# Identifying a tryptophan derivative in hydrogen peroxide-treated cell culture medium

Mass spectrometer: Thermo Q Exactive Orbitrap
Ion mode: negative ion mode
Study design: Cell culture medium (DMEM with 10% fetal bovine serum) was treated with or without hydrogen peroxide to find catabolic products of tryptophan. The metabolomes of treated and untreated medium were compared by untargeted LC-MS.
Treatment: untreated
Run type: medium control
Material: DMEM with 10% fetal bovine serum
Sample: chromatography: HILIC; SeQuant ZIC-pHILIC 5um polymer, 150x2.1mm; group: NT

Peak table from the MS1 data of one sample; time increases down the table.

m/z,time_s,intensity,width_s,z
145.0510,779,5.2e4,5,-
91.0290,779,4.8e4,10,-
163.0616,779,4.1e4,7,-
122.0349,779,3.6e4,11,-
121.0509,779,3.3e4,18,-
148.0507,779,3.2e4,14,-
133.0509,779,3.1e4,15,-
110.0349,779,2.8e4,11,-
474.8135,779,2.8e4,20,-
412.8705,779,2.4e4,31,-
314.9056,781,1.7e5,42,-
266.9677,781,1.6e5,15,-
96.9858,781,1.6e5,13,-
266.9582,781,1.4e5,14,-
203.0668,781,6.6e4,14,-
536.0348,781,6.4e4,12,-
390.9009,781,5.8e4,21,-
432.8569,781,5.4e4,22,-
535.0383,781,5.3e4,14,-
414.8462,781,4.8e4,22,-
295.0801,781,3.6e4,10,-
387.0106,781,3.3e4,16,-
294.0834,781,2.6e4,11,-
338.9890,781,2.4e4,14,-
98.9657,782,1.3e5,12,-
246.9679,782,7.8e4,16,-
326.9346,782,6.5e4,12,-
78.9706,782,2.4e4,30,-
196.8942,783,7.2e4,41,-
96.9769,783,2.5e4,22,-
96.9510,785,1.4e5,33,-
96.9853,785,1.1e5,7,-
321.0637,785,6.9e4,12,-
196.9501,785,5.2e4,26,-
221.0598,785,4.8e4,14,-
214.8325,785,2.9e4,74,-
78.9451,785,2.4e4,42,-
282.5187,786,1.3e5,14,2
352.8905,786,1.2e5,27,-
282.0203,786,1.2e5,15,1
435.1260,786,1.2e5,15,1
394.8468,786,1.1e5,31,-
355.0108,786,9.8e4,14,-
272.9240,786,7.9e4,23,-
256.9102,786,5.5e4,27,-
196.0122,786,4.9e4,11,-
396.9922,786,4.4e4,15,-
135.9441,786,4.3e4,25,-
139.0061,786,3.9e4,58,-
256.9174,786,3.5e4,24,-
319.0437,786,2.8e4,30,-
161.0447,788,1.7e5,11,1
359.1199,788,6.2e4,11,-
263.0385,788,5.7e4,14,-
235.0134,788,5.7e4,15,-
175.9458,788,5.6e4,64,-
285.0190,788,5.4e4,12,-
332.8909,788,5.2e4,29,-
362.9966,788,3.8e4,12,-
367.1056,788,3.7e4,11,-
299.0150,789,1.8e5,15,1
201.0375,789,1.3e5,14,1
96.9856,789,1.3e5,13,-
179.0982,789,4.7e4,15,-
219.0357,789,4.3e4,14,-
158.9245,789,4.1e4,23,-
283.0299,789,3.6e4,15,-
91.0290,789,3.6e4,8,-
125.0234,789,3.5e4,15,-
96.9415,789,3.1e4,14,-
392.8581,789,3.1e4,30,-
194.8955,789,2.9e4,12,-
215.0323,789,2.7e4,14,-
99.0076,789,2.5e4,15,-
314.9802,789,2.5e4,15,-
255.9128,790,8.8e4,26,-
198.9173,790,5.0e4,73,-
296.8695,790,3.4e4,30,-
361.0077,790,3.4e4,15,-
277.0242,790,3.4e4,14,-
350.9014,790,3.4e4,32,-
184.9979,792,3.0e4,25,-
184.0009,793,8.4e4,23,-
161.0083,793,7.8e4,13,-
91.0389,793,7.4e4,15,-
198.0038,793,6.2e4,15,-
149.0082,793,3.8e4,20,-
156.9354,793,2.9e4,33,-
316.8770,793,2.8e4,32,-
254.9041,796,7.3e4,31,-
315.8797,796,3.6e4,30,-
94.9630,797,5.0e4,30,-
191.0451,797,2.9e4,15,-
289.1155,797,2.9e4,12,-
369.9772,798,2.5e4,16,-
94.9966,800,4.5e4,11,-
276.0071,800,3.4e4,23,-
272.0001,801,1.4e5,19,-
336.8879,801,4.8e4,72,-
276.8953,801,4.7e4,76,-
